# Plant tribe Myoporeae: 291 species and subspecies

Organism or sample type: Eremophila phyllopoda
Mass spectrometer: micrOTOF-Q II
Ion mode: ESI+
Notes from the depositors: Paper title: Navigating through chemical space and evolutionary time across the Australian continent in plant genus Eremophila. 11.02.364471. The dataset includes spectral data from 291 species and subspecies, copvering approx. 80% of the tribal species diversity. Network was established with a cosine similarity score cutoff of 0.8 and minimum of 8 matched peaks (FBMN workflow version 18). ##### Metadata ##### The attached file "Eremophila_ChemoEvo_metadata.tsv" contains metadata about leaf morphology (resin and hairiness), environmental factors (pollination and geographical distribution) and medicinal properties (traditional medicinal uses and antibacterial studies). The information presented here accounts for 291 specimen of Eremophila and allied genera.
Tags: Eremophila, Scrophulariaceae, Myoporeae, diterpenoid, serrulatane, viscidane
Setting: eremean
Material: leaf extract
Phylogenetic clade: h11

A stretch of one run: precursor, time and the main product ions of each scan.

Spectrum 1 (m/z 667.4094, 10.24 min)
213.125 = 15 | 269.192 = 27 | 279.175 = 12 | 281.188 = 26 | 287.203 = 24 |
297.186 = 100 | 298.190 = 23 | 299.200 = 43 | 315.198 = 15 | 317.212 = 22

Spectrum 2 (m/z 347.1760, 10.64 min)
67.056 = 11 | 69.071 = 8 | 93.071 = 7 | 109.101 = 100 | 110.106 = 8 |
193.085 = 14 | 203.071 = 9 | 215.061 = 9 | 244.100 = 7 | 311.171 = 9

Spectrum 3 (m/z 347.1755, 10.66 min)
67.055 = 10 | 81.069 = 6 | 109.101 = 100 | 110.104 = 11 | 121.102 = 6 |
175.076 = 7 | 193.084 = 12 | 203.071 = 5 | 229.087 = 5 | 245.082 = 6

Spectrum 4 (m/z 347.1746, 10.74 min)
67.054 = 11 | 81.069 = 5 | 109.101 = 100 | 110.105 = 8 | 121.099 = 5 |
173.058 = 7 | 193.085 = 16 | 203.072 = 5 | 229.086 = 6 | 311.171 = 5

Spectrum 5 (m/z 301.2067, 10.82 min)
69.070 = 58 | 109.102 = 98 | 159.080 = 25 | 161.097 = 100 | 173.096 = 37 |
175.113 = 47 | 185.096 = 65 | 199.112 = 30 | 213.128 = 27 | 227.140 = 39

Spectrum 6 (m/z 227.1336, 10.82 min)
77.041 = 6 | 120.085 = 5 | 170.081 = 13 | 183.112 = 6 | 185.095 = 100 |
186.096 = 17 | 187.087 = 6

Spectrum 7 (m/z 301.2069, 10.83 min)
69.069 = 69 | 95.087 = 23 | 109.102 = 75 | 135.079 = 26 | 161.097 = 100 |
173.093 = 35 | 175.111 = 53 | 185.096 = 63 | 199.115 = 28 | 227.142 = 50

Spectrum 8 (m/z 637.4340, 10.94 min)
99.040 = 7 | 109.102 = 16 | 161.093 = 24 | 173.093 = 10 | 175.113 = 13 |
227.143 = 16 | 283.204 = 100 | 284.210 = 18 | 299.206 = 6 | 301.210 = 30

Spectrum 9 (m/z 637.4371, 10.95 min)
109.100 = 13 | 111.117 = 6 | 161.098 = 23 | 173.097 = 13 | 175.109 = 36 |
227.146 = 18 | 283.207 = 100 | 284.210 = 19 | 301.215 = 30 | 302.223 = 7

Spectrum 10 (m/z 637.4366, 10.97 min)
109.100 = 19 | 161.094 = 36 | 173.095 = 15 | 175.110 = 38 | 227.139 = 26 |
228.137 = 8 | 283.207 = 100 | 284.212 = 28 | 301.217 = 34 | 302.216 = 10

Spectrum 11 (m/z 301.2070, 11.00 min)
81.069 = 19 | 109.102 = 32 | 121.065 = 25 | 135.082 = 28 | 161.095 = 100 |
171.080 = 18 | 173.095 = 30 | 175.109 = 22 | 185.095 = 30 | 227.141 = 30

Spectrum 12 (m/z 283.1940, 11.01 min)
81.069 = 59 | 95.084 = 43 | 109.102 = 55 | 159.079 = 34 | 161.096 = 71 |
173.099 = 47 | 175.113 = 87 | 185.095 = 100 | 199.112 = 35 | 227.141 = 71

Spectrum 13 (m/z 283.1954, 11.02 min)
95.086 = 42 | 109.101 = 72 | 159.080 = 34 | 161.094 = 100 | 173.096 = 53 |
175.110 = 78 | 185.097 = 70 | 187.112 = 31 | 199.111 = 30 | 227.143 = 57

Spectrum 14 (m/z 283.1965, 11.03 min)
81.070 = 35 | 95.086 = 38 | 109.100 = 85 | 159.079 = 35 | 161.095 = 100 |
173.095 = 54 | 175.112 = 88 | 185.096 = 60 | 213.127 = 40 | 227.142 = 48

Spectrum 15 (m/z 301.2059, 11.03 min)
69.070 = 17 | 109.100 = 31 | 121.064 = 25 | 135.080 = 30 | 159.082 = 17 |
161.096 = 100 | 173.097 = 23 | 175.111 = 26 | 185.096 = 34 | 227.143 = 22

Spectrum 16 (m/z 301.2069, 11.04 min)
81.070 = 14 | 109.101 = 29 | 121.063 = 17 | 135.079 = 27 | 159.080 = 15 |
161.095 = 100 | 173.096 = 23 | 175.112 = 18 | 185.095 = 28 | 227.143 = 19

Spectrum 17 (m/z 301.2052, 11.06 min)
109.100 = 27 | 121.065 = 26 | 135.079 = 37 | 159.079 = 22 | 161.095 = 100 |
173.096 = 28 | 175.112 = 31 | 185.097 = 29 | 199.111 = 15 | 227.144 = 16

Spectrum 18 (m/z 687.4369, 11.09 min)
123.112 = 8 | 127.121 = 11 | 171.082 = 5 | 213.127 = 32 | 281.195 = 20 |
299.198 = 100 | 299.310 = 6 | 300.207 = 33 | 317.209 = 44 | 318.210 = 14

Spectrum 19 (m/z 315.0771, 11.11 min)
81.070 = 15 | 109.098 = 16 | 159.079 = 18 | 171.076 = 16 | 197.096 = 13 |
213.123 = 20 | 225.125 = 27 | 272.066 = 18 | 300.060 = 100 | 301.053 = 15

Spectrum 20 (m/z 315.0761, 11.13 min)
69.070 = 10 | 109.099 = 16 | 159.081 = 15 | 161.094 = 10 | 173.096 = 10 |
189.093 = 14 | 213.128 = 14 | 225.128 = 11 | 300.061 = 100 | 301.064 = 13

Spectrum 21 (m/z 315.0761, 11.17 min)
147.081 = 10 | 159.080 = 26 | 171.079 = 14 | 185.095 = 16 | 199.112 = 9 |
211.109 = 14 | 213.126 = 41 | 272.068 = 10 | 300.065 = 100 | 301.063 = 16

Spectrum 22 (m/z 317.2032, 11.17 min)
159.081 = 62 | 161.097 = 16 | 173.094 = 18 | 201.128 = 15 | 211.112 = 20 |
213.129 = 100 | 214.134 = 19 | 300.066 = 44 | 301.059 = 30 | 315.087 = 100

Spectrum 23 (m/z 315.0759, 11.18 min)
159.082 = 21 | 171.080 = 25 | 185.096 = 20 | 197.096 = 14 | 199.115 = 17 |
201.089 = 19 | 211.113 = 15 | 213.126 = 50 | 300.064 = 100 | 301.065 = 17

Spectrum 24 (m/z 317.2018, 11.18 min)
159.080 = 27 | 161.096 = 17 | 173.098 = 20 | 185.092 = 27 | 211.112 = 17 |
213.128 = 100 | 214.127 = 20 | 300.061 = 27 | 301.069 = 20 | 315.090 = 64

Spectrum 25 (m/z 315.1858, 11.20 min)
157.064 = 27 | 159.083 = 38 | 171.080 = 35 | 173.094 = 25 | 185.096 = 34 |
187.073 = 30 | 211.112 = 25 | 213.128 = 87 | 225.128 = 26 | 300.066 = 100

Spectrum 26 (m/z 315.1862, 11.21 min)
157.067 = 26 | 159.081 = 20 | 161.094 = 17 | 171.080 = 56 | 173.097 = 27 |
187.075 = 20 | 197.108 = 20 | 211.114 = 21 | 213.126 = 81 | 300.064 = 100

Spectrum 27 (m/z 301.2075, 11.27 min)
69.069 = 13 | 81.070 = 22 | 109.100 = 19 | 121.064 = 13 | 159.082 = 17 |
161.097 = 100 | 173.098 = 18 | 175.114 = 23 | 185.093 = 25 | 227.147 = 13

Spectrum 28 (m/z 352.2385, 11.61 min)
109.101 = 19 | 159.081 = 15 | 161.096 = 100 | 162.099 = 15 | 173.099 = 28 |
175.110 = 25 | 185.096 = 27 | 187.105 = 17 | 213.127 = 16 | 227.142 = 26

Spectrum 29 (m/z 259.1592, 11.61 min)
159.081 = 75 | 160.083 = 16 | 161.096 = 81 | 171.080 = 16 | 173.093 = 22 |
185.097 = 100 | 186.096 = 20 | 199.115 = 23 | 212.118 = 14 | 241.160 = 20

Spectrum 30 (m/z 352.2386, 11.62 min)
109.101 = 14 | 151.072 = 13 | 159.081 = 15 | 161.097 = 100 | 173.095 = 20 |
175.114 = 23 | 185.096 = 41 | 199.110 = 15 | 213.129 = 13 | 227.144 = 15
